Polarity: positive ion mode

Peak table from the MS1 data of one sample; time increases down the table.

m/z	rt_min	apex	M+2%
452.741	18.31	1.0e1	-
149.933	18.33	1.2e1	-
401.748	18.35	1.2e1	-
728.516	18.35	1.0e1	-
253.857	18.36	2.1e1	-
443.758	18.36	2.0e1	-
262.866	18.36	1.8e1	-
263.866	18.36	1.7e1	-
126.967	18.36	1.4e1	-
108.961	18.38	2.2e1	-
297.079	18.38	2.1e1	-
450.758	18.38	2.0e1	-
236.940	18.38	1.6e1	-
478.731	18.38	1.4e1	-
158.003	18.38	7.7e0	-
491.736	18.40	1.9e1	-
257.851	18.42	2.2e1	-
343.816	18.42	1.6e1	-
385.840	18.43	2.2e1	-
248.854	18.43	1.0e1	-
344.812	18.45	1.7e1	-
343.908	18.45	8.1e0	-
441.753	18.47	1.9e1	-
103.959	18.47	8.1e0	-
267.900	18.48	1.1e1	-
103.965	18.48	8.0e0	-
274.861	18.50	1.8e1	-
377.846	18.50	1.3e1	-
283.851	18.50	8.1e0	-
759.512	18.50	6.1e0	-
144.969	18.52	2.2e1	-
549.650	18.52	1.7e1	-
445.763	18.52	1.6e1	-
446.766	18.52	1.3e1	-
149.945	18.53	1.2e1	-
664.585	18.53	6.1e0	-
431.744	18.55	1.0e1	-
259.849	18.57	1.9e1	-
401.733	18.57	1.2e1	-
223.062	18.59	1.4e1	-
